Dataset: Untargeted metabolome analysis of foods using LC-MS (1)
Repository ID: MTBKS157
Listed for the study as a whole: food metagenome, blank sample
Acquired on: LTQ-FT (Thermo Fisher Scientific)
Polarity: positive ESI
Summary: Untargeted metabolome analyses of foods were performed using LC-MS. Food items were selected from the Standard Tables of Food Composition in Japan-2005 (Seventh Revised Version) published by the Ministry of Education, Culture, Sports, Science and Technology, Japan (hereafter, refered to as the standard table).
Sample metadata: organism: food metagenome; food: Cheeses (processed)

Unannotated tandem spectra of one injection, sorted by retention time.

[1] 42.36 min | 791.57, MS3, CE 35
774.5366/46 773.4832/100 663.6199/6 662.4858/44 645.7128/16 644.4811/34 626.3798/29 423.6455/5 407.1893/4

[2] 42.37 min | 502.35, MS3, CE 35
485.3715/38 484.6103/7 474.3570/100 433.1682/10 389.1937/57 387.1938/8 339.3300/9 321.2570/8 292.2879/12 226.0640/29

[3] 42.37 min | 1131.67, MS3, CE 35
1103.7209/100 1087.8008/6

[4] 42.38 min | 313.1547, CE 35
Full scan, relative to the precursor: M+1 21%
296.1650/5 295.0820/7 267.1196/20 166.0840/43 120.0225/100

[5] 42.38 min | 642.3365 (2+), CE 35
1134.6897/16 1024.6538/64 1006.5845/29 998.5896/12 895.5076/62 877.4623/42 782.4868/71 764.4333/44 722.2877/22 624.5983/30 619.6220/22 576.9218/100 568.0338/29 562.5546/37 544.3212/14 521.2576/11 512.7715/16 503.6716/16 502.2438/39 389.2529/10 371.1284/15 260.1790/14

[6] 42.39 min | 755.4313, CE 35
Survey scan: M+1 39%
737.4180/8 624.3575/100 585.4361/70 525.2966/11

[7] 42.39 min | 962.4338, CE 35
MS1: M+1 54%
944.4665/4 849.4072/9 831.4116/9 788.5146/100 702.3947/7

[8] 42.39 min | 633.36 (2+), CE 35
1132.7133/36 1131.6917/68 830.6286/26 827.5042/15 826.5076/33 789.0754/38 770.5355/19 769.4904/27 739.9507/50 674.3694/12 615.3657/25 573.3566/19 520.3773/56 502.2953/100 478.3104/19 474.2462/35 470.2960/13 423.2128/16 417.2344/12 405.2296/64 389.1361/20 339.2333/18

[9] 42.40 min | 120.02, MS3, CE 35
93.0131/100 90.5650/12

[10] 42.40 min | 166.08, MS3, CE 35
149.0249/8 120.0362/100

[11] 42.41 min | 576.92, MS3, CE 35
567.9471/61 565.5538/9 563.4439/7 562.7839/100 559.4451/17 543.5267/15 540.5074/9 521.1641/27 520.2997/11 512.8592/96 512.1508/11 503.7024/20 498.9208/13 469.3667/7 463.3973/7 439.2315/14 414.3712/6 371.3722/22 352.1469/6 293.1843/7 277.0949/12 258.2496/8

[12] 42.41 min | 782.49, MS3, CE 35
765.3528/6 764.5099/24 754.5058/100 653.4266/10 619.5671/13 618.8896/5

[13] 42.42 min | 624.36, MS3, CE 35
607.4622/100 606.3411/77 596.4525/43 589.3831/25 579.3744/10 525.2726/11 513.3990/5 510.2391/7 509.5359/8 507.3395/9 495.3009/6 492.2678/5 490.3028/6 482.2170/5 454.2754/28 437.3555/7 436.3293/5 399.3698/9 381.1840/6 355.2522/11 353.1284/4 226.1435/15

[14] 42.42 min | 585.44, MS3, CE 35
568.4491/11 567.3860/11 454.2509/100 426.3566/8 355.2634/23 226.1634/15

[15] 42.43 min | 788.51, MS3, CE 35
771.5908/100 770.7147/16 753.3734/5 675.5041/75 658.5115/16 657.4302/42 640.4057/10 629.4755/7 528.3663/26 511.3585/8 500.5931/6 399.3844/8 371.3091/4

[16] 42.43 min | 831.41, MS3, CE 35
813.5310/8 803.4803/21 787.3324/4 702.5015/57 674.4221/9 657.4885/100 528.6879/4

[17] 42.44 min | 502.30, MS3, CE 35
485.1602/39 474.3031/100 448.2961/5 432.8618/10 391.1267/6 389.2046/59 387.3145/16 321.0841/14 292.2005/15 244.1058/4 226.0399/25 209.6667/5

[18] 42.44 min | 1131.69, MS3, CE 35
1103.7341/100

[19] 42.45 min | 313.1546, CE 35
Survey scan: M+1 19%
296.1836/6 295.0596/8 267.1914/19 166.0091/47 119.9288/100

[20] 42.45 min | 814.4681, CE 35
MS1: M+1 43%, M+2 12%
797.4109/17 796.5057/11 779.4079/10 762.4940/5 683.3427/100 666.2881/100 655.4221/5 649.4119/30 648.4695/8 638.3497/10 631.3203/4 621.3671/10 602.3898/7 585.3588/4 570.4457/15 553.3223/16 536.2026/6 471.2722/6

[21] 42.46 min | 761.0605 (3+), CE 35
1991.4910/4 1984.8591/5 1974.7268/6 1076.1877/6 1026.3621/10 1017.3123/16 982.7763/11 821.6804/33 748.1658/7 717.7092/35 711.6566/100 705.6680/7 702.4241/11 684.6522/14 678.6591/30 668.7421/6 662.3469/8 655.5983/5 640.4788/10 485.4167/5

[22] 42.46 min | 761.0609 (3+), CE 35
1997.6334/7 1961.0631/7 1946.5339/22 1075.5179/6 1026.0148/8 1017.2412/20 993.3110/4 982.7209/15 905.5876/7 821.7239/48 747.9299/8 717.5938/29 711.5057/100 708.2105/11 705.4125/5 702.1619/8 684.5573/13 678.4870/25 667.9478/5 662.4294/9 640.5515/11 485.4883/5

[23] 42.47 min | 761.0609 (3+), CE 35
1992.6644/19 1988.0739/9 1938.8405/8 1026.2515/9 1018.0895/7 1017.3008/14 982.7197/9 822.1245/19 821.4941/16 748.1558/6 718.2861/9 717.5602/22 711.7599/100 708.3988/9 705.6770/6 702.4604/6 684.7950/14 678.8092/29 668.0933/5 662.5864/9 640.4883/11 485.5018/5

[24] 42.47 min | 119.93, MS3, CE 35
102.9088/97 93.0432/100

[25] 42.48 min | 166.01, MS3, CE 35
148.9127/8 119.9051/100

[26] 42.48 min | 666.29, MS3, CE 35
649.4135/100 648.4721/28 638.3885/24 631.4006/18 621.3393/26 567.3445/5 553.3063/19 536.1984/15

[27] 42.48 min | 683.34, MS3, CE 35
666.2302/100 649.3929/21 648.5569/9 638.3624/9 621.3513/11 570.4319/5 569.3262/4 567.4351/4 553.2849/6 552.2421/4 471.3359/7 440.2262/4 327.2104/7

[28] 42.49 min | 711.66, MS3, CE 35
702.9077/9 702.2661/42 696.8093/7 678.9334/7 674.0241/40 673.3439/8 668.1939/16 664.7574/5 662.7693/16 662.0031/12 656.5335/5 641.6066/100 632.2045/5 618.8611/6 612.8900/10 604.3309/5 589.4481/7 569.5035/6 323.0187/6

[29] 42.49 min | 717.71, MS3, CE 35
708.2820/50 702.7532/11 702.1108/18 695.8901/6 685.1064/39 680.6095/26 679.9659/100 674.2985/12 673.6868/16 670.4727/17 668.7508/70 647.9827/43 647.2773/42 638.9182/7 635.3882/8 624.7059/8 604.8652/14 582.7782/5 534.8619/5 525.9486/5 431.2869/8

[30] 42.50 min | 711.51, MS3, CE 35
702.1729/58 696.1848/12 673.8345/70 667.7350/37 662.5142/33 653.1052/9 642.8926/4 641.5442/100 632.2104/20 630.7720/6 625.3640/6 618.9718/15 612.7628/18 607.3087/8 599.0336/17 533.1168/9 442.7783/5 323.2930/7
